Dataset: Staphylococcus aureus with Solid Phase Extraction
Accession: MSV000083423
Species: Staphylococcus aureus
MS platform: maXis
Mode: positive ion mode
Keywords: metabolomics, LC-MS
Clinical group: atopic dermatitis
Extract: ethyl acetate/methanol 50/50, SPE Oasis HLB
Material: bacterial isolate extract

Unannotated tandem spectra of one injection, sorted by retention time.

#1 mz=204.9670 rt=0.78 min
(144.083, 6); (145.084, 6);
(146.059, 28); (159.082, 7);
(170.069, 7); (183.073, 7);
(188.072, 100); (189.076, 10)

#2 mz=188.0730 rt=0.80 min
(117.076, 14); (123.944, 22);
(146.058, 44); (170.058, 36);
(188.073, 100)

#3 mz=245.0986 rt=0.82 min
(179.087, 14); (181.095, 100);
(185.192, 12); (227.082, 6)

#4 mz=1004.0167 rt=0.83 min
(167.082, 4); (339.937, 7);
(395.908, 7); (482.733, 11);
(509.964, 4); (902.006, 6);
(943.898, 5); (943.999, 100);
(944.980, 43); (945.039, 8);
(945.306, 6); (945.932, 10);
(945.981, 7); (947.016, 9)

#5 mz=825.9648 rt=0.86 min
(245.895, 11); (247.893, 6);
(261.912, 8); (337.906, 8);
(339.906, 5); (357.898, 6);
(377.913, 10); (538.802, 7);
(557.910, 6); (581.934, 10);
(582.922, 12); (583.933, 8);
(693.944, 7); (825.969, 100)

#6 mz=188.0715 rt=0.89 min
(97.967, 27); (105.030, 24);
(118.065, 19); (145.959, 14);
(146.055, 12); (147.071, 15);
(164.909, 11); (188.073, 100)

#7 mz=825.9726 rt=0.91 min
(171.937, 5); (245.891, 14);
(263.909, 5); (266.884, 6);
(319.939, 8); (337.895, 7);
(357.920, 5); (409.925, 5);
(469.930, 13); (471.923, 5);
(581.927, 5); (693.954, 11);
(738.688, 5); (825.972, 100)

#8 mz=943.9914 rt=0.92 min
(250.122, 6); (350.722, 3);
(429.030, 4); (451.481, 7);
(481.004, 8); (507.506, 8);
(535.912, 9); (769.981, 4);
(892.102, 8); (902.012, 3);
(925.276, 4); (937.185, 3);
(943.996, 100)

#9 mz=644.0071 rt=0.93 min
(140.910, 44); (264.920, 61);
(337.209, 59); (397.056, 34);
(434.954, 100); (544.819, 58);
(583.169, 63); (633.218, 12)

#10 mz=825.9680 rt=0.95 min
(227.927, 5); (245.893, 6);
(247.893, 11); (263.896, 5);
(357.913, 10); (377.929, 6);
(447.916, 6); (449.917, 9);
(451.943, 7); (469.921, 7);
(470.912, 5); (580.938, 5);
(581.923, 6); (825.962, 100)

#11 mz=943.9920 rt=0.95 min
(209.157, 77); (261.142, 86);
(321.928, 50); (348.974, 66);
(424.388, 71); (454.945, 71);
(543.971, 57); (552.946, 59);
(677.965, 88); (682.162, 34);
(789.989, 100); (791.630, 37);
(801.655, 98); (809.991, 79)

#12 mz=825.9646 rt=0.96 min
(173.998, 7); (227.910, 7);
(245.893, 20); (247.884, 7);
(247.931, 8); (256.971, 8);
(275.902, 7); (348.026, 7);
(419.944, 7); (581.936, 7);
(584.962, 7); (693.978, 16);
(695.946, 8); (825.965, 100)

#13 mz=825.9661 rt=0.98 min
(249.958, 8); (264.895, 7);
(264.973, 10); (299.913, 6);
(337.894, 9); (357.898, 7);
(469.924, 11); (577.968, 7);
(581.938, 8); (583.938, 10);
(655.967, 7); (693.948, 17);
(695.937, 12); (825.966, 100)

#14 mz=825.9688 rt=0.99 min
(227.988, 9); (245.892, 7);
(245.912, 7); (246.919, 7);
(247.887, 6); (299.933, 9);
(309.892, 6); (337.908, 8);
(339.935, 9); (469.923, 7);
(469.955, 6); (525.193, 7);
(581.934, 7); (825.974, 100)

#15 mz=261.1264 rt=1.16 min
(136.075, 67); (137.006, 100);
(174.881, 29); (197.133, 98);
(219.932, 71)

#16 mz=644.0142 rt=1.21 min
(240.997, 21); (404.985, 25);
(554.062, 8); (562.364, 17);
(622.017, 21); (644.018, 100)

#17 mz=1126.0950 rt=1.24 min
(188.073, 30); (205.098, 100);
(206.100, 28); (207.110, 4);
(677.990, 4); (789.979, 4);
(922.014, 13)

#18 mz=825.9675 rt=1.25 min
(161.035, 5); (245.899, 4);
(248.906, 5); (272.931, 8);
(337.846, 4); (337.877, 7);
(354.935, 5); (357.904, 8);
(358.883, 9); (447.913, 4);
(469.909, 5); (581.928, 12);
(693.940, 5); (825.960, 100)

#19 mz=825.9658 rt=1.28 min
(190.923, 7); (245.893, 7);
(263.910, 8); (264.910, 8);
(317.947, 6); (335.897, 7);
(337.901, 11); (469.919, 19);
(581.929, 13); (622.034, 8);
(631.719, 7); (693.950, 11);
(695.945, 9); (825.961, 100)

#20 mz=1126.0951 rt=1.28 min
(146.062, 6); (159.091, 8);
(188.071, 82); (189.078, 14);
(205.100, 100); (206.096, 5);
(207.107, 11); (238.953, 10);
(594.850, 8); (677.963, 5);
(789.913, 5); (790.001, 7);
(922.010, 28); (922.995, 14)

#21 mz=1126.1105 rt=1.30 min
(188.073, 29); (189.072, 9);
(205.098, 100); (206.100, 14);
(921.992, 15); (922.027, 11)

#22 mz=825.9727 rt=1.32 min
(167.930, 9); (227.960, 6);
(229.837, 6); (249.052, 8);
(264.884, 6); (337.895, 10);
(342.905, 6); (357.898, 6);
(471.903, 6); (581.943, 8);
(622.003, 6); (622.040, 10);
(693.947, 10); (825.969, 100)

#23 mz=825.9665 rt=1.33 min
(245.900, 15); (254.937, 9);
(263.908, 13); (329.973, 10);
(451.976, 8); (469.922, 7);
(471.922, 7); (581.934, 13);
(622.051, 9); (693.954, 16);
(695.921, 7); (822.024, 8);
(822.961, 7); (825.963, 100)

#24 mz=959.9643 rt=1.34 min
(341.952, 18); (374.996, 14);
(404.995, 10); (424.482, 14);
(453.942, 9); (625.049, 13);
(712.002, 13); (789.999, 18);
(825.977, 25); (901.981, 16);
(941.005, 15); (941.479, 12);
(957.977, 32); (959.955, 100)

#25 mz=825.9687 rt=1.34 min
(206.097, 8); (232.914, 7);
(263.909, 9); (264.904, 9);
(342.997, 7); (357.913, 8);
(378.145, 9); (429.901, 11);
(472.904, 9); (545.931, 8);
(581.940, 15); (583.916, 8);
(693.956, 13); (825.962, 100)

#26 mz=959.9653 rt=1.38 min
(332.019, 9); (456.208, 16);
(515.797, 13); (525.934, 16);
(545.960, 16); (580.253, 23);
(677.982, 16); (683.778, 10);
(693.962, 8); (759.124, 11);
(825.929, 7); (902.013, 8);
(957.990, 35); (959.962, 100)

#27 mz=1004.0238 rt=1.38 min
(226.989, 7); (249.067, 5);
(493.044, 8); (941.899, 4);
(943.902, 7); (943.994, 100);
(944.369, 5); (944.896, 5);
(944.992, 21); (946.023, 8)

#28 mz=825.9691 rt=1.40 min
(227.900, 7); (247.927, 8);
(248.923, 10); (263.897, 10);
(332.972, 8); (335.897, 11);
(475.989, 7); (491.225, 6);
(561.945, 9); (579.939, 9);
(581.919, 13); (673.942, 8);
(693.955, 8); (825.963, 100)

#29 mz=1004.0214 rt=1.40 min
(545.924, 12); (745.881, 5);
(768.020, 5); (943.805, 6);
(943.868, 7); (943.997, 100);
(945.001, 21); (945.988, 6);
(950.527, 6)

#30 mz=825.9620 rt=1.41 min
(188.073, 11); (263.895, 11);
(274.910, 12); (339.893, 18);
(339.937, 11); (393.975, 13);
(411.932, 13); (471.892, 12);
(581.926, 14); (622.021, 19);
(684.972, 13); (693.935, 13);
(695.960, 12); (825.973, 100)
